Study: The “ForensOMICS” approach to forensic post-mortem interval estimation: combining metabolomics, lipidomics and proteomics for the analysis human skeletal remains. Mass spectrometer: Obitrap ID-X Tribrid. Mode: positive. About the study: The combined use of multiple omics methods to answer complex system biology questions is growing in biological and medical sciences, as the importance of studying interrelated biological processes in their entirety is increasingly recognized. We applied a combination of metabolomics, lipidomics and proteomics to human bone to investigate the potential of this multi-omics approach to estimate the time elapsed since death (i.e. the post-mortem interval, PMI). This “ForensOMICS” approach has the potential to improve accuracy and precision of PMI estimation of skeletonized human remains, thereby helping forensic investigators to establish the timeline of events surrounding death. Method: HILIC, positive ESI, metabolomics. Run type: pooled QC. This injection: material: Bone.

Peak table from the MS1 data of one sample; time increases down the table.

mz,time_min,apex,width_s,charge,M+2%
414.1975,3.30,5.4e4,4,-,-
224.1000,3.31,1.0e5,6,-,-
146.1170,3.32,2.8e5,5,-,-
248.0998,3.32,8.8e4,5,-,-
397.2802,3.32,7.3e4,8,-,-
226.1179,3.32,6.1e4,5,-,-
330.2628,3.33,3.0e5,5,1,-
298.1851,3.33,2.0e5,6,-,-
190.0968,3.33,1.6e5,4,-,-
142.1221,3.33,1.2e5,4,-,-
321.1525,3.33,1.1e5,5,-,-
240.2313,3.33,7.8e4,5,-,-
357.2238,3.33,5.4e4,5,-,-
253.1273,3.33,3.3e5,6,1,-
156.1126,3.33,2.5e5,5,-,-
270.1538,3.33,6.5e4,5,-,-
327.1652,3.33,5.4e4,8,-,-
276.1068,3.34,1.4e5,5,-,-
158.0806,3.34,8.0e4,6,-,-
902.1247,3.34,8.0e4,5,-,-
949.7192,3.34,7.8e4,6,-,-
607.7617,3.34,5.5e4,10,-,-
298.0886,3.35,8.4e4,4,-,-
857.5962,3.36,1.4e5,22,-,-
102.1273,3.36,1.3e5,6,-,-
151.0609,3.36,1.1e5,4,-,-
153.1380,3.36,8.6e4,4,-,-
355.1604,3.36,6.1e4,7,-,-
494.8105,3.37,2.1e5,12,-,-
397.2075,3.37,1.2e5,5,-,-
209.1012,3.37,1.1e5,6,-,-
455.2604,3.37,1.1e5,5,-,-
185.0914,3.37,1.1e5,11,-,-
149.1068,3.37,9.5e4,6,-,-
137.1068,3.37,6.9e4,7,-,-
419.1895,3.37,6.0e4,6,-,-
128.0701,3.37,5.9e4,9,-,-
458.2599,3.38,6.0e4,8,-,-
822.5716,3.38,5.6e4,24,-,-
231.0831,3.39,3.4e5,6,1,-
270.1440,3.39,8.8e4,8,-,-
268.0894,3.39,6.7e4,5,-,-
406.2053,3.39,6.5e4,9,-,-
173.4595,3.40,1.3e5,5,-,-
254.1589,3.41,8.1e4,6,-,-
228.1335,3.42,3.0e5,5,-,-
115.0861,3.42,2.0e5,4,-,-
250.1154,3.42,1.9e5,5,-,-
294.1415,3.42,1.8e5,5,-,-
231.1695,3.42,1.4e5,5,-,-
131.1619,3.42,1.3e5,54,-,-
384.2237,3.42,7.9e4,10,-,-
773.6154,3.42,7.9e4,24,-,-
144.1014,3.42,7.4e4,5,-,-
255.1330,3.42,6.8e4,5,-,-
582.3692,3.42,6.1e4,6,-,-
227.1747,3.42,6.0e4,5,-,-
286.1865,3.42,5.8e4,4,-,-
523.6683,3.42,5.7e4,3,-,-
350.1313,3.42,5.6e4,7,-,-
103.9551,3.42,5.4e4,10,-,-
272.1596,3.43,1.9e5,5,-,-
328.1493,3.43,1.2e5,7,-,-
266.1116,3.43,6.1e4,14,-,-
373.2076,3.43,5.5e4,9,-,-
174.0543,3.43,5.1e4,6,-,-
131.0810,3.45,1.1e5,5,-,-
184.1074,3.45,8.1e4,6,-,-
287.1592,3.45,5.9e4,8,-,-
735.0210,3.45,5.9e4,9,-,-
127.1225,3.45,5.5e4,8,-,-
287.0993,3.46,2.8e5,5,1,-
167.0809,3.46,8.8e4,6,-,-
210.0842,3.47,3.3e5,4,-,-
213.1226,3.47,2.0e5,12,-,-
121.0391,3.47,1.6e5,5,-,-
130.0494,3.47,1.1e5,3,-,-
554.8309,3.47,1.1e5,4,-,-
475.3245,3.47,1.1e5,4,-,-
114.0545,3.47,9.2e4,6,-,-
142.0969,3.47,7.9e4,5,-,-
248.0909,3.47,7.1e4,3,-,-
129.1017,3.47,6.7e4,5,-,-
153.0629,3.47,6.5e4,3,-,-
393.2090,3.47,5.5e4,6,-,-
238.1177,3.47,5.4e4,7,-,-
102.0545,3.48,2.5e5,4,-,-
324.1155,3.48,1.6e5,6,-,-
655.8789,3.48,1.2e5,4,-,-
229.0982,3.48,1.0e5,4,-,-
138.0656,3.49,8.3e4,6,-,-
152.0812,3.49,8.0e4,5,-,-
924.1371,3.49,6.4e4,11,-,-
526.3295,3.49,5.2e4,5,-,-
282.1438,3.50,2.1e5,6,-,-
227.1018,3.50,1.2e5,6,-,-
214.1794,3.50,5.3e4,6,-,-
116.1177,3.51,3.0e5,6,-,-
302.1336,3.51,2.8e5,6,-,-
288.2159,3.51,2.8e5,5,1,-
568.3983,3.51,1.1e5,5,-,-
964.7103,3.51,1.1e5,9,-,-
113.1068,3.51,9.6e4,6,-,-
651.1193,3.51,9.2e4,6,-,-
254.1490,3.51,8.6e4,6,-,-
177.0764,3.51,8.5e4,7,-,-
528.3125,3.51,8.5e4,6,-,-
815.0732,3.51,7.9e4,5,-,-
866.0953,3.51,7.3e4,6,-,-
311.1339,3.51,6.6e4,6,-,-
347.1917,3.51,6.3e4,5,-,-
383.2649,3.51,6.0e4,7,-,-
345.2306,3.51,5.7e4,9,-,-
178.1220,3.51,5.6e4,12,-,-
583.7430,3.51,5.2e4,13,-,-
276.1696,3.53,6.1e4,5,-,-
256.1283,3.54,3.6e5,6,-,-
660.4828,3.54,3.4e5,19,-,-
344.2272,3.54,3.4e5,13,-,-
527.9029,3.54,3.4e5,25,-,-
638.4695,3.54,3.1e5,19,-,-
756.0305,3.54,3.1e5,4,-,-
520.3312,3.54,3.0e5,20,1,-
557.9132,3.54,2.8e5,19,-,-
215.1382,3.54,2.7e5,5,-,-
295.1367,3.54,2.6e5,8,-,-
814.0720,3.54,2.6e5,10,-,-
770.5475,3.54,2.4e5,13,-,-
777.5418,3.54,2.2e5,6,1,-
111.0912,3.54,2.1e5,5,-,-
592.7517,3.54,2.1e5,4,-,-
858.0979,3.54,2.0e5,2,-,-
483.3755,3.54,1.9e5,7,-,-
138.0908,3.54,1.7e5,6,-,-
836.0847,3.54,1.5e5,7,2,-
822.0693,3.54,1.4e5,9,-,-
583.0739,3.54,1.4e5,2,3,-
624.4540,3.54,1.2e5,12,-,-
173.4616,3.54,1.2e5,5,-,-
879.6090,3.54,1.2e5,9,2,-
273.1547,3.54,1.2e5,5,-,-
568.7330,3.54,1.1e5,5,-,-
598.0835,3.54,1.0e5,7,-,-
696.4357,3.54,1.0e5,8,-,-
901.6220,3.54,1.0e5,2,-,-
843.5807,3.54,9.8e4,9,-,-
314.1700,3.54,9.2e4,11,-,-
534.3864,3.54,8.6e4,7,-,-
656.5292,3.54,8.6e4,4,-,-
564.0699,3.54,8.4e4,6,-,-
539.3822,3.54,8.3e4,5,-,-
993.7460,3.54,8.1e4,25,-,-
744.5808,3.54,7.8e4,3,-,-
199.1070,3.54,7.5e4,7,-,-
965.7148,3.54,7.4e4,3,-,-
612.4247,3.54,7.4e4,4,-,-
731.9577,3.54,7.3e4,6,2,-
519.3753,3.54,7.3e4,6,-,-
651.4543,3.54,7.2e4,9,-,-
793.0626,3.54,7.1e4,5,-,-
690.9947,3.54,6.9e4,2,-,-
921.6881,3.54,6.8e4,9,-,-
646.9685,3.54,6.7e4,8,-,-
170.1281,3.54,6.4e4,3,-,-
666.4659,3.54,6.4e4,7,-,-
318.2123,3.54,6.3e4,5,-,-
653.4119,3.54,6.3e4,5,-,-
637.1122,3.54,6.1e4,6,-,-
343.1604,3.54,6.0e4,5,-,-
665.7947,3.54,6.0e4,7,-,-
496.3026,3.54,6.0e4,3,-,-
140.0701,3.54,5.8e4,12,-,-
865.5932,3.54,5.7e4,12,-,-
923.6351,3.54,5.7e4,8,-,-
386.2389,3.54,5.7e4,6,-,-
474.2896,3.54,5.4e4,8,-,-
543.3381,3.54,5.2e4,16,-,-
134.0959,3.54,5.1e4,6,-,-
331.2079,3.55,5.3e4,5,-,-
945.6474,3.55,5.2e4,17,-,-
171.0758,3.57,1.4e5,5,-,-
179.9695,3.57,6.7e4,4,-,-
187.0571,3.58,1.7e5,6,-,-
398.2030,3.58,5.1e4,6,-,-
628.3813,3.60,5.2e4,14,-,-
524.3707,3.61,1.4e5,7,-,-
237.0838,3.61,1.3e5,6,-,-
527.8429,3.61,1.1e5,9,-,-
800.5576,3.61,1.0e5,2,-,-
215.1019,3.61,9.7e4,5,-,-
514.8180,3.61,8.5e4,8,-,-
357.2239,3.61,7.7e4,6,-,-
562.3414,3.61,6.8e4,5,-,-
139.1225,3.61,6.3e4,10,-,-
464.4299,3.61,5.8e4,9,-,-
229.1175,3.62,1.2e5,4,-,-
414.3056,3.62,5.7e4,2,-,-
281.1235,3.63,1.0e5,5,-,-
269.1276,3.63,1.0e5,5,-,-
299.1705,3.64,1.2e5,8,-,-
251.0995,3.64,1.1e5,5,-,-
205.9614,3.64,8.6e4,9,-,-
231.1332,3.65,2.1e5,5,1,-
177.9666,3.65,7.1e4,6,-,-
524.3143,3.65,5.3e4,7,-,-
253.1151,3.66,1.9e5,5,-,-
321.1524,3.66,1.4e5,6,-,-
290.1102,3.66,1.2e5,5,-,-
268.1282,3.66,8.5e4,6,-,-
219.9882,3.66,6.5e4,6,-,-
349.1826,3.66,1.5e5,6,-,-
305.1562,3.66,1.3e5,6,-,-
226.0679,3.66,1.2e5,6,-,-
393.2092,3.66,1.2e5,6,1,-
322.1366,3.66,1.1e5,5,-,-
437.2349,3.66,1.0e5,6,1,-
261.1300,3.66,8.7e4,5,-,-
481.2607,3.66,8.1e4,6,-,-
525.2868,3.66,7.8e4,5,-,-
217.1042,3.66,7.6e4,7,-,-
475.3243,3.66,6.8e4,4,-,-
186.0755,3.66,6.6e4,6,-,-
497.2349,3.66,5.2e4,8,-,-
300.1545,3.67,1.4e5,6,-,-
122.0708,3.67,9.6e4,6,-,-
217.1539,3.67,9.6e4,6,-,-
188.1275,3.67,7.3e4,7,-,-
293.2425,3.67,7.1e4,5,-,-
225.1227,3.67,6.1e4,7,-,-
409.1830,3.67,5.8e4,6,-,-
453.2090,3.67,5.7e4,6,-,-
480.3437,3.68,7.9e4,6,-,-
307.1367,3.68,7.0e4,6,-,-
206.1744,3.68,5.8e4,5,-,-
179.1173,3.68,5.2e4,6,-,-
628.8811,3.71,5.6e4,3,-,-
123.0912,3.71,5.4e4,21,-,-
114.1021,3.72,2.9e5,4,-,-
141.0654,3.72,2.1e5,7,-,-
211.1434,3.72,1.8e5,6,-,-
244.1284,3.72,1.5e5,4,-,-
252.0947,3.72,1.4e5,4,-,-
308.1208,3.72,1.2e5,5,-,-
511.8222,3.72,9.5e4,9,-,-
285.1548,3.72,8.9e4,6,-,-
286.1388,3.72,8.5e4,6,-,-
242.1127,3.72,8.4e4,31,-,-
522.3541,3.72,8.2e4,6,-,-
646.9688,3.72,8.0e4,2,-,-
169.1330,3.72,8.0e4,11,-,-
175.1199,3.72,7.9e4,3,-,-
269.1122,3.72,6.8e4,5,-,-
574.8501,3.72,6.5e4,9,-,-
157.0966,3.72,6.1e4,5,-,-
538.3433,3.72,5.7e4,2,-,-
569.0673,3.72,5.6e4,11,-,-
254.1124,3.74,6.5e4,9,-,-
134.0959,3.74,5.4e4,5,-,-
122.0960,3.76,1.3e5,6,-,-
579.9263,3.77,3.6e5,25,-,-
616.4564,3.77,3.3e5,10,-,-
835.5836,3.77,2.7e5,7,-,-
857.5962,3.77,2.7e5,4,-,-
646.4670,3.77,2.4e5,4,-,-
135.0912,3.77,2.1e5,5,-,-
548.7263,3.77,2.1e5,7,-,-
483.3754,3.77,2.0e5,7,-,-
753.4691,3.77,1.9e5,4,-,-
734.5194,3.77,1.7e5,13,-,-
533.3391,3.77,1.7e5,2,-,-
526.4298,3.77,1.6e5,4,1,-
880.1110,3.77,1.4e5,5,-,-
822.0695,3.77,1.3e5,4,-,-
705.0104,3.77,1.3e5,5,-,-
240.1334,3.77,1.3e5,8,-,-
598.0835,3.77,1.3e5,3,-,-
506.3915,3.77,1.1e5,6,-,-
672.4076,3.77,1.1e5,4,-,-
993.7456,3.77,1.1e5,4,1,-
778.5444,3.77,1.1e5,5,-,-
596.7100,3.77,1.0e5,3,-,-
865.5931,3.77,1.0e5,3,-,-
599.8799,3.77,9.8e4,4,-,-
773.6154,3.77,9.5e4,9,-,-
401.2614,3.77,9.3e4,3,-,-
650.3942,3.77,9.1e4,2,-,-
524.7072,3.77,9.0e4,4,-,-
389.2570,3.77,8.8e4,7,-,-
176.1274,3.77,8.6e4,5,-,-
804.4868,3.77,8.0e4,4,-,-
155.0810,3.77,7.8e4,4,-,-
784.4879,3.77,7.4e4,9,-,-
264.1797,3.77,7.1e4,4,-,-
258.2055,3.77,7.1e4,4,-,-
578.7451,3.77,7.0e4,3,-,-
262.1153,3.77,6.6e4,8,-,-
815.0747,3.77,6.6e4,4,-,-
492.3760,3.77,6.6e4,4,-,-
946.1506,3.77,6.5e4,5,-,-
279.1057,3.77,6.0e4,4,-,-
469.8617,3.77,5.9e4,6,-,-
274.2732,3.77,5.6e4,6,-,-
621.7683,3.78,1.1e5,4,-,-
555.3519,3.79,1.4e5,4,-,-
478.9739,3.79,1.3e5,3,-,-
844.0817,3.79,1.2e5,4,-,-
594.9450,3.79,9.2e4,5,-,-
173.4594,3.79,8.7e4,6,-,-
394.3519,3.79,8.3e4,10,-,-
710.4465,3.79,7.5e4,6,-,-
694.4197,3.79,6.8e4,4,-,-
757.0336,3.79,6.6e4,6,-,-
732.4590,3.79,5.3e4,10,-,-
788.4775,3.79,5.2e4,4,-,-
369.2492,3.80,1.2e5,6,-,-
667.3066,3.80,6.7e4,4,-,-
716.4343,3.80,6.3e4,9,-,-
166.0969,3.81,2.7e5,6,-,-
198.0789,3.81,1.7e5,5,-,-
186.1231,3.81,9.4e4,5,-,-
644.4071,3.81,6.7e4,4,-,-
411.2230,3.81,5.6e4,13,-,-
215.1747,3.83,1.2e5,6,-,-
144.1014,3.84,5.7e4,5,-,-
217.1540,3.84,5.1e4,5,-,-
142.0970,3.85,2.1e5,5,-,-
506.2596,3.86,1.4e5,5,-,-
113.1069,3.87,2.5e5,6,-,-
370.2081,3.88,1.9e5,11,-,-
244.1284,3.88,1.5e5,5,-,-
270.1440,3.88,7.6e4,7,-,-
309.1525,3.88,7.2e4,7,-,-
455.2605,3.88,5.5e4,9,-,-
201.1227,3.89,7.0e4,6,-,-
334.2215,3.89,6.2e4,5,-,-
323.1317,3.89,5.6e4,3,-,-
708.5096,3.89,5.6e4,10,-,-
243.1332,3.90,5.4e4,6,-,-
125.1069,3.91,1.4e5,6,-,-
172.1075,3.92,3.1e5,5,-,-
146.1170,3.92,2.1e5,5,-,-
174.0867,3.92,2.0e5,5,-,-
200.1023,3.92,1.7e5,6,-,-
183.0758,3.92,1.5e5,5,-,-
457.2398,3.92,1.5e5,3,-,-
269.1963,3.92,1.5e5,4,-,-
209.0914,3.92,1.4e5,6,-,-
880.6127,3.92,8.7e4,5,-,-
182.0918,3.92,7.3e4,5,-,-
556.4403,3.92,6.9e4,7,-,-
185.0914,3.92,6.8e4,11,-,-
138.1021,3.92,6.6e4,5,-,-
248.0998,3.92,6.5e4,3,-,-
508.9928,3.92,6.2e4,4,-,-
444.2443,3.92,6.2e4,8,-,-
572.9318,3.92,5.9e4,17,-,-
327.3805,3.92,5.8e4,8,-,-
139.0497,3.93,7.0e4,7,-,-
399.1867,3.94,3.5e5,6,1,-
251.0994,3.94,1.6e5,6,-,-
353.1812,3.94,8.9e4,17,-,-
296.1213,3.94,6.6e4,9,-,-
392.1901,3.95,3.7e5,9,1,-
496.3386,3.95,3.3e5,6,1,-
185.1390,3.95,2.9e5,5,-,-
378.1764,3.95,2.1e5,4,-,-
228.1335,3.95,1.9e5,5,-,-
396.2234,3.95,1.8e5,5,-,-
140.0523,3.95,1.8e5,5,-,-
344.1921,3.95,1.7e5,5,-,-
349.1826,3.95,1.5e5,4,-,-
305.1561,3.95,1.5e5,2,-,-
300.1908,3.95,1.4e5,4,-,-
731.9582,3.95,1.4e5,2,-,-
721.5046,3.95,1.3e5,5,1,-
437.2350,3.95,1.3e5,3,1,-
418.2054,3.95,1.1e5,5,-,-
261.1300,3.95,1.1e5,2,-,-
121.0392,3.95,1.1e5,5,-,-
298.1388,3.95,1.1e5,5,-,-
964.7107,3.95,1.1e5,10,-,-
393.2093,3.95,1.0e5,5,-,-
113.0705,3.95,9.7e4,5,-,-
201.1591,3.95,9.6e4,5,-,-
418.1691,3.95,9.1e4,5,-,-
481.2606,3.95,9.1e4,2,-,-
229.1176,3.95,8.8e4,12,-,-
754.4727,3.95,8.2e4,3,-,-
337.1472,3.95,7.9e4,6,-,-
155.0810,3.95,7.7e4,6,-,-
320.1207,3.95,7.4e4,5,-,-
280.1262,3.95,7.3e4,5,-,-
436.2159,3.95,6.9e4,6,-,-
356.1919,3.95,6.6e4,7,-,-
602.9422,3.95,6.3e4,5,-,-
363.1633,3.95,6.1e4,7,-,-
902.6250,3.95,6.1e4,9,-,-
892.5390,3.95,6.1e4,19,-,-
161.1068,3.95,5.7e4,3,-,-
259.1392,3.95,5.5e4,9,-,-
